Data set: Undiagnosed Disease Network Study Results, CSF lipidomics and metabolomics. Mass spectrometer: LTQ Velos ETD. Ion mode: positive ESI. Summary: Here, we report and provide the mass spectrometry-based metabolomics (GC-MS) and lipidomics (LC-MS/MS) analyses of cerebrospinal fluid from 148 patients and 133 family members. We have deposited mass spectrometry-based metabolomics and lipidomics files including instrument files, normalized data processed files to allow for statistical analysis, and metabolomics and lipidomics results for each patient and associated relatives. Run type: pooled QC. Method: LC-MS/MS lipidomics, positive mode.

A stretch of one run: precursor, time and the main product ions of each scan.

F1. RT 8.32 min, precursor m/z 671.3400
+++ (> 25 %)	615.2744, 370.1853, 671.3375, 559.2115, 614.2718, 371.1878, 369.1822, 558.2095
++ (5–25 %)	314.1230, 181.0259, 313.1194, 315.1251, 283.1091, 284.1120

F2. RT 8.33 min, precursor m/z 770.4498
+++ (> 25 %)	669.2491
++ (5–25 %)	685.1824, 738.8096, 672.7419, 528.2510, 751.9976, 753.5890, 547.4882, 546.5416, 714.4907
+ (≤ 5 %)	752.6625, 659.1221, 685.9276

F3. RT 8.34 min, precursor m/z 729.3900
+++ (> 25 %)	671.3099, 670.3502

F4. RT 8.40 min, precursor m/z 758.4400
+++ (> 25 %)	673.3581, 671.2214, 741.4730, 740.3904, 503.1301, 670.3377, 280.9266
++ (5–25 %)	283.2452, 700.2534, 669.4456, 429.0222, 672.3569, 715.3825, 749.5644

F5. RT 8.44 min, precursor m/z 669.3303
+++ (> 25 %)	369.1822, 613.2678, 557.2056, 669.3307, 313.1195
++ (5–25 %)	181.0259, 283.1089, 245.0935

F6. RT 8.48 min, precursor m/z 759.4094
+++ (> 25 %)	402.2114, 401.2085, 245.0935
++ (5–25 %)	702.3604, 241.0625, 246.0967, 189.0308, 242.0662

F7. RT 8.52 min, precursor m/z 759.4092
+++ (> 25 %)	401.2082
++ (5–25 %)	245.0935, 701.3578, 241.0621, 189.0306

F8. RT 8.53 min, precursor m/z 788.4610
+++ (> 25 %)	401.2086
++ (5–25 %)	245.0930, 241.0624, 701.3521
+ (≤ 5 %)	189.0309

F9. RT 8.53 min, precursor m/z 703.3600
+++ (> 25 %)	402.2116, 401.2086, 403.2142, 245.0936, 246.0968, 241.0625
++ (5–25 %)	189.0311, 242.0658, 247.0988, 190.0343
+ (≤ 5 %)	243.0674

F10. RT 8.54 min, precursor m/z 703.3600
+++ (> 25 %)	402.1312, 401.1880, 403.0839
++ (5–25 %)	646.2240

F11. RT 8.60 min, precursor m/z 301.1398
+++ (> 25 %)	240.1718
++ (5–25 %)	245.0917, 283.0713
+ (≤ 5 %)	255.2426, 257.1464

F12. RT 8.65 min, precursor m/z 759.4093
+++ (> 25 %)	401.2085
++ (5–25 %)	245.0934, 701.3524, 241.0621
+ (≤ 5 %)	371.1968

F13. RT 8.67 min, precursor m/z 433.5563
+++ (> 25 %)	133.0830
+ (≤ 5 %)	114.0661

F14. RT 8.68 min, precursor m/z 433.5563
+++ (> 25 %)	132.9577
++ (5–25 %)	415.4735
+ (≤ 5 %)	114.0798

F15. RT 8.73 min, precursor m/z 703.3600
+++ (> 25 %)	402.2114, 403.2140, 401.2085, 245.0936, 246.0969, 189.0310, 241.0624
++ (5–25 %)	242.0657, 247.0988, 190.0343, 609.3874, 243.0672

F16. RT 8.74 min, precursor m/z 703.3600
+++ (> 25 %)	402.1581, 403.1365, 401.1590
++ (5–25 %)	647.2034, 685.4197

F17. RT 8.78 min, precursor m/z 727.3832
+++ (> 25 %)	613.2701, 669.3314, 369.1817, 427.1881, 371.1600, 557.2078
++ (5–25 %)	670.3287, 614.2731, 239.0326, 670.1934, 443.8874, 632.5739, 428.2041, 571.6440

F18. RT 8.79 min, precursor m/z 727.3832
+++ (> 25 %)	669.3364
++ (5–25 %)	727.3873, 671.2326, 668.6974, 670.2626, 709.3804, 427.2685, 641.6484
+ (≤ 5 %)	710.4550

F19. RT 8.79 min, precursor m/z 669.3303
+++ (> 25 %)	369.1831, 613.2698, 557.2077, 669.3328, 313.1205
++ (5–25 %)	614.2738, 181.0264, 370.1862, 283.1098, 558.2106, 245.0943
+ (≤ 5 %)	314.1241

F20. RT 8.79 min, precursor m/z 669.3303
+++ (> 25 %)	613.4139
++ (5–25 %)	557.2178, 369.2189

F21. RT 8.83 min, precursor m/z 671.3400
+++ (> 25 %)	615.2749, 370.1857, 614.2722, 671.3384, 369.1825, 559.2119, 371.1882, 558.2098
++ (5–25 %)	181.0261, 314.1233, 313.1199, 557.2076, 283.1094, 315.1259

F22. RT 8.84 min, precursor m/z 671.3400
+++ (> 25 %)	614.3683, 615.2102
++ (5–25 %)	613.5363, 370.1854, 558.2181, 369.2119, 559.1925

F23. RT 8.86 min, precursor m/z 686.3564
+++ (> 25 %)	669.4938, 668.6060
++ (5–25 %)	532.3410, 592.2592, 639.8436, 255.2591, 656.3565, 500.3272, 520.6609, 266.1846, 611.3462, 418.4315, 598.4306, 477.4918

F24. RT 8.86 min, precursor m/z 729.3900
+++ (> 25 %)	670.2983
++ (5–25 %)	614.1655, 671.3464, 680.2741, 699.3356, 267.0511, 669.2206, 327.2261, 300.1743
+ (≤ 5 %)	711.3868

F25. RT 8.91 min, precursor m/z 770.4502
+++ (> 25 %)	102.1274
++ (5–25 %)	677.2693

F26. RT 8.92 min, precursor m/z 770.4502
+++ (> 25 %)	707.2138, 714.3100, 752.4323, 669.3038, 685.4056
++ (5–25 %)	710.2956, 681.3904, 677.0643, 753.4917, 717.5029, 708.2967, 686.1223, 712.3809, 634.4084

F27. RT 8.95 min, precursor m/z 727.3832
+++ (> 25 %)	669.2316
++ (5–25 %)	695.3517, 545.1852, 693.4034, 595.4369, 671.2886
+ (≤ 5 %)	709.8671, 331.3401, 612.3171, 629.3350

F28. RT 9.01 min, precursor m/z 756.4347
+++ (> 25 %)	669.2833
++ (5–25 %)	670.8796, 565.0604, 698.1621
+ (≤ 5 %)	548.5081, 739.4783, 635.0549

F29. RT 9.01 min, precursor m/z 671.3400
+++ (> 25 %)	615.2747, 671.3376, 370.1856, 559.2119, 371.1883, 369.1825
++ (5–25 %)	614.2722, 558.2103, 181.0260, 314.1231, 313.1195, 315.1247, 284.1126, 283.1089

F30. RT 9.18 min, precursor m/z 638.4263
+++ (> 25 %)	582.2965, 354.1902, 353.1873, 582.2215, 526.1714
++ (5–25 %)	526.2341, 165.0309, 297.1239, 394.0888, 581.2964, 581.2205, 393.0852, 298.1272, 525.1694

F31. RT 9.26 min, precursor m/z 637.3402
+++ (> 25 %)	637.3420, 353.1879, 581.2834
++ (5–25 %)	525.2216, 165.0313, 297.1252, 241.0627

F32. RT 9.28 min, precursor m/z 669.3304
+++ (> 25 %)	195.0419, 613.2686, 557.2065, 369.1839
++ (5–25 %)	669.3307, 363.1721, 313.1201, 165.0313, 385.2139
+ (≤ 5 %)	501.1442, 307.1097, 181.0262

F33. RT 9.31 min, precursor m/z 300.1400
+++ (> 25 %)	283.1634, 282.2301, 240.2754
++ (5–25 %)	254.0771, 123.1436, 169.1710, 241.0011, 223.9862, 167.9955, 227.1161, 223.0872, 139.0068, 113.1011, 264.2452

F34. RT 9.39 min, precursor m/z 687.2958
+++ (> 25 %)	631.2341, 575.1721, 387.1485, 331.0857, 198.9922
++ (5–25 %)	519.1096, 687.2964

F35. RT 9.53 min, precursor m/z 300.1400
+++ (> 25 %)	283.3052, 272.2407, 282.1374, 240.1703, 258.1510, 195.1010, 168.1050
++ (5–25 %)	95.0250, 256.0993, 199.1700, 90.0917, 264.3306, 244.2497, 194.0468

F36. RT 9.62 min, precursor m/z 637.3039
+++ (> 25 %)	581.1674, 393.0147
++ (5–25 %)	525.1056, 336.9595, 469.0177, 306.9643

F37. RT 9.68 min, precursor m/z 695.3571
+++ (> 25 %)	457.1932
++ (5–25 %)	383.1587, 459.6703, 643.3697, 674.5433, 655.9464, 585.4432, 644.1407, 662.2391, 93.8684, 466.6652, 129.9873, 630.1030

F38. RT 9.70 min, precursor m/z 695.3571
+++ (> 25 %)	695.3555, 677.4286, 457.0522
++ (5–25 %)	676.6179, 621.5292, 678.3539, 635.4252, 620.7836, 637.3929, 597.2089, 618.8009, 622.3818, 636.7408, 659.0886

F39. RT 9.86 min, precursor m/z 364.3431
+++ (> 25 %)	272.2545, 290.2595, 346.2863
++ (5–25 %)	345.2845, 271.2840, 254.2636, 253.2865

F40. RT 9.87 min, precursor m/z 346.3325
+++ (> 25 %)	272.3432, 254.3139
++ (5–25 %)	290.2962, 328.3771, 135.0565, 121.1318
+ (≤ 5 %)	95.0482, 172.1346, 149.1718, 99.0523

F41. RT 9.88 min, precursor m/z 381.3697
+++ (> 25 %)	363.3203, 321.0752
++ (5–25 %)	345.2437, 364.2738, 346.2454, 293.2191, 335.2233, 137.1740, 267.2053, 151.0501, 123.0988, 323.1580, 193.1257, 223.0442

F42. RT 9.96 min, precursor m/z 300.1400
+++ (> 25 %)	283.2083, 282.0479, 168.0343
++ (5–25 %)	255.2708, 241.1082, 258.9708, 240.1678, 200.0875, 265.1781, 214.9377, 209.1949, 254.2573, 273.2773, 168.9447

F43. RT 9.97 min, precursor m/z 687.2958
+++ (> 25 %)	631.2345, 575.1723, 387.1487
++ (5–25 %)	687.2975, 331.0858, 198.9922, 519.1100

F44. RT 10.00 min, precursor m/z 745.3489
+++ (> 25 %)	727.4584, 687.2238, 728.4752
++ (5–25 %)	503.2553, 357.2766

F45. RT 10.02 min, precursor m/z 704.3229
+++ (> 25 %)	687.2214, 695.2628
++ (5–25 %)	569.1149, 696.0193, 673.3541
+ (≤ 5 %)	651.5452, 341.3345, 569.8606, 221.2258

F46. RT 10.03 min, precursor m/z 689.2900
+++ (> 25 %)	633.2328, 577.1706, 389.1458, 333.0831
++ (5–25 %)	200.9890, 689.2961, 521.1071, 576.1755, 632.2384, 388.1520, 198.9921, 387.1486
+ (≤ 5 %)	239.0466

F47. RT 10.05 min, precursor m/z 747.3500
+++ (> 25 %)	689.2418, 739.0260
++ (5–25 %)	612.7766, 688.4479, 730.5551, 729.5825, 694.8862, 687.2603, 728.8434, 611.1428, 673.2637, 377.8366, 641.6622, 717.1470

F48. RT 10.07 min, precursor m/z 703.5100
+++ (> 25 %)	695.0011, 568.7424
++ (5–25 %)	686.5204, 355.7716, 569.3600, 651.0687, 273.7120, 399.7419, 341.3145, 672.8571, 221.0424, 641.9388, 385.3604, 559.9788

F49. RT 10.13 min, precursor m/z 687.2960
+++ (> 25 %)	631.2343, 575.1721, 387.1485, 331.0857, 198.9922
++ (5–25 %)	687.2967, 519.1099

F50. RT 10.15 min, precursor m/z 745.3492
+++ (> 25 %)	727.5424, 687.1901, 728.5092
++ (5–25 %)	726.7623, 685.6094, 660.2145, 609.1699, 684.7966, 713.6849, 709.4408, 639.5129, 682.2124, 671.3508, 647.2122

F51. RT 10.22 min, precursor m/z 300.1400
+++ (> 25 %)	283.2227, 239.9178, 242.2309, 282.2950
++ (5–25 %)	265.2916, 139.1726, 136.9636, 226.1074, 237.1490, 218.2397, 150.1720, 79.0958, 238.1773, 258.2737

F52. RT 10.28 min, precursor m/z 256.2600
+++ (> 25 %)	238.0878, 239.1721, 137.0590, 221.2263, 196.1115
++ (5–25 %)	197.0738, 116.1040, 220.1650, 130.0996, 210.1437, 213.9829, 213.1764, 189.0490, 199.1573

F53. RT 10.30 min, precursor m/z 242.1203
+++ (> 25 %)	224.2396, 225.1691, 182.1685, 200.2018
++ (5–25 %)	183.0270, 206.0945, 169.0965, 196.1741, 123.0140, 106.0306
+ (≤ 5 %)	165.0592, 162.9744, 80.9837, 197.0929

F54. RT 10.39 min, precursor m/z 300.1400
+++ (> 25 %)	283.2216, 282.2354, 239.9715, 264.2870
++ (5–25 %)	241.1494, 254.1806, 265.0884, 277.0772, 166.1877, 95.0854, 247.2548, 212.2348, 194.7701, 216.0924

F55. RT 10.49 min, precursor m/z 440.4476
+++ (> 25 %)	440.4471
+ (≤ 5 %)	322.8163, 358.1479, 141.0443, 382.7698, 92.9591, 242.1316, 115.0207, 317.7437, 241.2734, 91.0828

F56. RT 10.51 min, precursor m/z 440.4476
+++ (> 25 %)	422.3452, 423.2794, 380.2736, 381.2527
++ (5–25 %)	398.4595, 399.1060, 384.2709, 383.2567, 309.3521, 382.2395, 358.2339, 352.3092, 405.2803, 140.1308

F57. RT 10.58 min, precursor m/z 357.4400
+++ (> 25 %)	339.2486, 283.2286, 297.1703, 265.1480, 208.9106, 137.0734, 340.2154
++ (5–25 %)	183.0163, 222.9201, 181.1992, 299.2280, 321.3166, 287.0937, 295.1617

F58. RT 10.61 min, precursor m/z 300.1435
+++ (> 25 %)	282.2651, 283.3282, 264.2371
++ (5–25 %)	174.1334, 216.9077, 240.1526, 82.9724, 141.0114, 173.1573, 182.2158, 139.8526, 254.0476, 290.1406, 106.1187

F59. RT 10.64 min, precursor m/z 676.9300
+++ (> 25 %)	358.4449, 357.4390, 376.4554, 375.4492

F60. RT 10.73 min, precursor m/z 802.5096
+++ (> 25 %)	717.5200, 665.6620, 716.7965, 785.5704, 784.5897, 766.3658, 744.5068, 742.5151, 783.6530, 743.4427
++ (5–25 %)	518.1097, 741.5906, 745.4210, 482.8141

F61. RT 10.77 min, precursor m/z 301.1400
+++ (> 25 %)	240.2513
++ (5–25 %)	283.2547, 245.0519, 155.1239, 274.2301, 269.1979, 165.1271, 137.1793
+ (≤ 5 %)	255.2324, 241.1271, 216.1632

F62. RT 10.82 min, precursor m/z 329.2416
+++ (> 25 %)	311.2435, 268.2751, 312.3266
++ (5–25 %)	255.1834, 253.0362, 137.0136, 181.1094, 197.1002, 186.0683, 283.1962, 123.1623, 138.0982, 183.0673, 297.3191

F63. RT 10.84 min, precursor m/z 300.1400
+++ (> 25 %)	283.1573, 282.2006
++ (5–25 %)	106.0472, 85.0589, 99.0269, 152.0456, 164.1901, 255.1486, 200.0530, 144.1329, 184.2178, 232.1133, 265.2183, 241.1770

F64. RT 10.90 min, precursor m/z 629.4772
+++ (> 25 %)	629.4794
+ (≤ 5 %)	573.3066, 322.8168, 582.3903, 123.0413, 465.4557, 566.1074, 326.7728, 549.3313, 499.9381

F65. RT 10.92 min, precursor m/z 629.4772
+++ (> 25 %)	611.5403, 612.4394, 571.4829, 545.1093, 573.4252, 543.9410, 566.1210, 570.3571, 610.9348, 569.4948, 594.2838, 323.2672, 593.2158
++ (5–25 %)	499.3779

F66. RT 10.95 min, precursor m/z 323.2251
+++ (> 25 %)	305.1816, 263.1337
++ (5–25 %)	306.2311, 277.1318, 235.1791, 209.1351, 122.9581, 287.2546, 265.2095, 223.1299, 262.1758, 165.0417, 175.1008, 279.1897

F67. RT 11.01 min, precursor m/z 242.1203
+++ (> 25 %)	182.0747, 225.2449, 224.1823, 200.0201
++ (5–25 %)	225.8903, 196.0701, 81.0903, 214.1656, 223.1976, 110.9762, 185.1414, 197.1201, 199.2532, 137.1726

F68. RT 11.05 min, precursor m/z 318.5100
+++ (> 25 %)	127.1394, 143.1792, 191.2305, 175.1975, 96.1265, 138.1638
++ (5–25 %)	126.1625, 110.0777, 124.1284, 165.1522, 176.1457, 133.9587, 141.9926, 172.1967

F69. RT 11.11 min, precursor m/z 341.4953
+++ (> 25 %)	323.2960, 285.2224, 267.2398, 209.1532, 95.0504, 205.0312, 223.1544, 183.0696, 281.0385, 253.3201, 257.1604
++ (5–25 %)	123.0367, 81.0988, 300.7992

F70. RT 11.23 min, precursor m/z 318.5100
+++ (> 25 %)	95.1286, 111.0828
++ (5–25 %)	191.1367, 300.2552, 166.1076, 124.1173, 112.0884, 180.9380, 133.8810, 301.0718, 218.2435, 259.9315, 150.1218, 192.1222

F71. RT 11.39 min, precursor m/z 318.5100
+++ (> 25 %)	127.1620, 207.2014, 223.2340, 159.1768
++ (5–25 %)	272.8191, 164.1050, 259.2752, 301.3691, 224.1008, 152.9827, 142.1135, 286.2808, 186.1534, 243.0450

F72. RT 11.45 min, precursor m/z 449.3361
+++ (> 25 %)	431.3559, 449.3425, 417.3048, 239.2151, 206.9771, 389.2678
++ (5–25 %)	391.2178, 413.4144, 364.7436, 440.0452, 441.1038, 432.2577, 122.9227, 349.1209

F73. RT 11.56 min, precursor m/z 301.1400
+++ (> 25 %)	240.2026
++ (5–25 %)	283.2473, 255.3138, 188.8845
+ (≤ 5 %)	284.2950, 259.2109, 171.0193

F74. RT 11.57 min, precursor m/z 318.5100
+++ (> 25 %)	111.0963, 127.1483
++ (5–25 %)	300.3268, 157.1287, 301.2637, 143.1624, 110.1277, 77.0397, 290.2200, 107.0649, 90.1195, 231.1142, 126.1692, 257.9336

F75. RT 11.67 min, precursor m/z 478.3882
+++ (> 25 %)	178.1022, 405.2284, 211.9696, 213.0041
++ (5–25 %)	210.9892, 342.3096, 180.9780, 341.3024, 419.2372, 211.9907, 385.7727, 429.9333, 167.9939
+ (≤ 5 %)	339.6606

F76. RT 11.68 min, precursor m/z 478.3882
+++ (> 25 %)	405.1836, 212.9412
++ (5–25 %)	391.1030, 460.1757, 415.1915, 418.0856, 461.2604, 177.9896, 419.2533

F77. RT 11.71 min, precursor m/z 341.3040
+++ (> 25 %)	285.2694, 341.3018, 267.2182, 95.0434, 97.0498, 109.0502
++ (5–25 %)	123.0402, 81.0560, 111.0291, 137.0157, 249.2176, 85.0972, 151.0557, 125.0600

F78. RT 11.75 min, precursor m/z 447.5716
+++ (> 25 %)	147.0119
++ (5–25 %)	148.0201, 127.9878, 104.0328, 105.0327

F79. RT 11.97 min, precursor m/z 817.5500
+++ (> 25 %)	576.1040, 632.1959
++ (5–25 %)	688.2159, 219.1449, 631.3607, 800.5287

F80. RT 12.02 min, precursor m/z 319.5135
+++ (> 25 %)	301.2750, 278.8492
++ (5–25 %)	191.1293, 123.0142, 111.1338, 109.1271, 136.9679, 218.9754, 249.2387, 108.1330, 121.1160, 296.8857, 134.9345, 302.2374

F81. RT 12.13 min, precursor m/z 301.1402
+++ (> 25 %)	240.2579
++ (5–25 %)	255.2107, 269.2577, 283.1638, 245.0506
+ (≤ 5 %)	259.2560, 189.0560

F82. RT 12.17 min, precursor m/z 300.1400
+++ (> 25 %)	283.2443, 282.2517
++ (5–25 %)	240.1499, 114.0375, 111.1103, 212.2488, 168.2089, 272.3341, 258.2236, 265.1088, 139.0606, 195.0986, 226.1297, 197.2443

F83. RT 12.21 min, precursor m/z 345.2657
+++ (> 25 %)	309.2684, 302.2612, 328.2668
++ (5–25 %)	266.3023, 292.2917
+ (≤ 5 %)	249.2205

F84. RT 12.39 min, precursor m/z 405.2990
+++ (> 25 %)	247.0287, 141.0699, 99.0361, 289.2547, 148.9802, 307.1983, 85.0748, 265.1348, 387.2962
++ (5–25 %)	261.0986, 127.1576, 113.0793, 274.9354, 279.1798

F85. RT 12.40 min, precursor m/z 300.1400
+++ (> 25 %)	283.1683, 282.2535
++ (5–25 %)	218.1188, 244.1436, 272.1822, 258.0571, 253.9572, 274.8635, 240.0094, 268.2193, 237.1904, 245.1296, 239.1315, 128.0219

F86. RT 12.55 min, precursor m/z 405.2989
+++ (> 25 %)	247.0800, 141.0272, 289.1865, 99.0289, 148.9684, 85.0707
++ (5–25 %)	307.1674, 387.3297, 261.1703, 265.2030, 275.1360
+ (≤ 5 %)	127.0853, 345.2209

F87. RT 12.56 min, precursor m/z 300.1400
+++ (> 25 %)	283.2020, 282.2344, 240.1392
++ (5–25 %)	245.2698, 241.1226, 244.1687, 205.0848, 259.0601, 223.1837, 165.1055, 193.0991, 168.1770, 112.9603, 243.0587

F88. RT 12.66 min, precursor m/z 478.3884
+++ (> 25 %)	159.0854, 178.0800, 178.1026, 167.9937, 358.1509, 343.1312, 357.1470
++ (5–25 %)	241.1600, 256.9667, 123.0809, 177.1188, 109.1423, 140.1607, 360.7012

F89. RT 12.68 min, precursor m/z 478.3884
+++ (> 25 %)	460.3278, 461.2498, 418.1475, 419.1648, 349.1761, 178.0720, 405.4199
++ (5–25 %)	469.4203, 391.3412, 392.9647, 358.1317, 422.2779, 397.0292, 421.0815

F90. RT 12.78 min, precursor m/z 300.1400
+++ (> 25 %)	283.3068
++ (5–25 %)	241.1856, 137.0786, 270.1161, 200.2328, 167.9790, 209.0303, 223.9729, 154.1292, 242.0855, 245.2537, 153.0161, 211.2053, 182.1678

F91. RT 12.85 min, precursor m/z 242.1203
+++ (> 25 %)	224.1723, 205.8874, 225.1669
++ (5–25 %)	128.1122, 185.0137, 183.0749, 200.0644, 184.1858, 111.0869, 98.1185, 146.0618, 197.0410, 103.1051, 137.9460
